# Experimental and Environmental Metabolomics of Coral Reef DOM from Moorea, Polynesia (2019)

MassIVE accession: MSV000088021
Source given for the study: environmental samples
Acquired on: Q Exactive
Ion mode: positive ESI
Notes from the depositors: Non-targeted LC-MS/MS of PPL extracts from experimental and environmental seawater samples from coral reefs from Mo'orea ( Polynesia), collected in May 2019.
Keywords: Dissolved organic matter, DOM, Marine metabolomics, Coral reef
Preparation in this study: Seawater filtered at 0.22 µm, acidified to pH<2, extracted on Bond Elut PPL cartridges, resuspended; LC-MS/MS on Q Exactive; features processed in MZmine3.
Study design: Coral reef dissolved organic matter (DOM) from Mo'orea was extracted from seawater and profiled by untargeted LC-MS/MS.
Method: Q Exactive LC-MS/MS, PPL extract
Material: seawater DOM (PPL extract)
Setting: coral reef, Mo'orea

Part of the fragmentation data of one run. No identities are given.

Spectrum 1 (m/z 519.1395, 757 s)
81.070(0.015)
91.057(0.237)
95.085(0.020)
149.045(0.180)
167.056(0.315)
221.084(0.027)
223.063(0.024)
225.044(0.064)
238.217(0.604)
239.096(0.070)
255.244(0.059)
266.999(0.023)
281.050(0.103)
283.030(0.096)
285.011(0.016)
299.062(1.000)
342.999(0.021)
344.977(0.226)
359.029(0.095)
415.037(0.110)
447.349(0.014)
502.466(0.023)

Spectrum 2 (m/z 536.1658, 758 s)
91.057(0.120)
149.045(0.198)
167.056(0.273)
221.085(0.035)
223.064(0.043)
225.043(0.047)
239.095(0.080)
266.999(0.011)
281.051(0.138)
283.031(0.064)
299.062(1.000)
341.018(0.011)
344.977(0.174)
359.029(0.092)
415.037(0.139)
503.108(0.051)

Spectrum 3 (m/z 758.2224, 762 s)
91.058(0.405)
149.045(0.205)
167.056(0.334)
221.085(0.083)
225.043(0.196)
227.023(0.035)
239.095(0.256)
281.051(0.121)
283.031(0.048)
285.010(0.089)
299.062(1.000)
324.988(0.027)
341.018(0.041)
342.998(0.037)
344.977(0.184)
355.071(0.159)
359.029(0.401)
373.081(0.024)
415.037(0.144)
418.994(0.022)
429.089(0.143)
503.108(0.092)

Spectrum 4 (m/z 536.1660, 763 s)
91.057(0.146)
149.045(0.178)
167.056(0.285)
221.085(0.031)
223.064(0.049)
225.043(0.052)
239.095(0.076)
281.051(0.127)
283.031(0.060)
299.062(1.000)
344.977(0.176)
359.029(0.098)
415.037(0.132)
433.050(0.011)
503.108(0.051)

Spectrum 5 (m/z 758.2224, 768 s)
91.057(0.341)
149.045(0.194)
167.056(0.346)
221.085(0.091)
225.043(0.192)
227.023(0.038)
239.095(0.245)
281.051(0.133)
283.031(0.040)
285.010(0.081)
299.062(1.000)
324.987(0.022)
341.019(0.033)
342.998(0.033)
344.977(0.151)
355.070(0.160)
359.029(0.428)
373.080(0.025)
415.037(0.168)
418.996(0.022)
429.089(0.136)
503.108(0.096)

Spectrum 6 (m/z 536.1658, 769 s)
91.058(0.127)
91.886(0.011)
149.045(0.176)
167.056(0.289)
221.085(0.025)
223.064(0.043)
225.043(0.047)
239.095(0.084)
281.051(0.128)
283.030(0.059)
297.083(0.012)
299.062(1.000)
341.020(0.012)
344.977(0.151)
359.029(0.094)
415.038(0.144)
503.108(0.057)

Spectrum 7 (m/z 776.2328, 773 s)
91.057(0.899)
149.045(0.174)
167.056(0.293)
223.064(0.354)
225.043(0.321)
227.022(0.063)
239.095(0.059)
268.979(0.157)
281.051(0.132)
283.031(0.068)
285.010(0.669)
297.083(0.066)
299.062(0.968)
303.020(0.124)
341.018(0.077)
344.977(0.067)
355.070(1.000)
359.029(0.699)
371.102(0.263)
373.081(0.133)
415.037(0.065)
429.089(0.211)

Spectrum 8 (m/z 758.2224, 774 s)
91.057(0.434)
149.045(0.214)
167.056(0.360)
221.085(0.100)
225.043(0.198)
227.023(0.033)
239.095(0.256)
268.979(0.025)
281.051(0.125)
283.031(0.060)
285.010(0.103)
299.062(1.000)
324.986(0.030)
341.017(0.038)
342.998(0.035)
344.977(0.177)
355.070(0.132)
359.029(0.393)
415.037(0.141)
418.996(0.023)
429.089(0.119)
503.109(0.078)

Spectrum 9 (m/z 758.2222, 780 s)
91.058(0.385)
149.045(0.190)
167.056(0.311)
221.084(0.089)
223.064(0.019)
225.043(0.190)
227.023(0.040)
239.095(0.261)
281.051(0.122)
283.031(0.053)
285.010(0.078)
295.103(0.019)
299.062(1.000)
341.018(0.039)
342.998(0.036)
344.977(0.156)
355.070(0.144)
359.029(0.406)
373.080(0.020)
415.037(0.144)
429.090(0.130)
503.109(0.083)

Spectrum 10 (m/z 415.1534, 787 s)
80.948(0.060)
90.948(0.042)
113.964(0.123)
136.046(0.040)
182.981(0.073)
263.208(0.112)
269.158(0.076)
271.212(0.049)
287.167(0.069)
289.222(0.380)
351.129(0.161)
351.169(0.130)
357.146(0.310)
368.422(0.048)
369.139(0.237)
369.180(0.935)
387.151(0.102)
415.153(1.000)

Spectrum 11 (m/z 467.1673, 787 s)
89.060(0.063)
118.856(0.051)
142.938(0.058)
177.993(0.193)
196.004(0.124)
198.965(0.190)
207.048(0.055)
242.956(0.117)
311.091(0.068)
341.266(0.117)
342.269(0.683)
346.180(0.472)
355.079(0.204)
364.192(0.185)
385.292(0.162)
387.136(0.849)
387.300(0.062)
399.179(1.000)
403.125(0.059)
426.137(0.100)
444.152(0.282)
462.163(0.115)

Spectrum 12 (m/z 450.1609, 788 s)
116.963(0.025)
173.998(0.028)
179.000(0.054)
235.077(0.018)
257.121(0.044)
259.136(0.035)
283.136(0.038)
285.152(0.020)
301.146(0.035)
303.162(0.218)
327.162(0.050)
329.178(0.657)
347.188(1.000)
370.204(0.042)
384.100(0.046)
386.114(0.017)
388.191(0.049)
403.125(0.020)
404.127(0.074)
409.134(0.133)
422.138(0.071)
427.144(0.096)

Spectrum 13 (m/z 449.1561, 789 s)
105.070(0.051)
177.000(0.037)
189.041(0.045)
281.097(0.051)
283.115(0.045)
302.167(0.040)
328.180(0.063)
341.050(0.037)
346.192(0.124)
355.067(0.070)
363.070(0.056)
365.084(0.050)
367.105(0.054)
381.083(0.192)
383.098(0.494)
385.113(0.168)
401.110(0.038)
403.124(1.000)
408.132(0.162)
421.134(0.896)
426.140(0.780)
444.150(0.193)

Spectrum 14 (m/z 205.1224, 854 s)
87.044(0.396)
93.070(0.150)
95.049(0.152)
105.070(0.178)
107.086(0.150)
119.086(0.155)
128.951(0.273)
131.086(0.348)
133.101(0.146)
145.101(0.455)
146.962(0.180)
149.024(0.151)
159.081(0.338)
159.117(0.599)
163.112(0.266)
163.940(0.360)
176.972(0.154)
177.128(0.210)
181.951(0.131)
187.075(0.260)
187.112(0.365)
205.121(1.000)

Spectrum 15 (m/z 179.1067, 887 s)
79.055(0.131)
81.070(0.134)
91.054(0.232)
93.070(0.245)
95.049(0.196)
105.070(0.471)
107.086(0.228)
109.065(0.156)
119.050(0.128)
119.086(0.653)
121.065(0.244)
121.102(0.130)
123.081(0.182)
133.065(0.480)
133.101(0.821)
137.060(0.198)
137.096(0.313)
151.076(0.310)
151.112(0.224)
161.060(0.450)
161.096(0.696)
179.105(1.000)
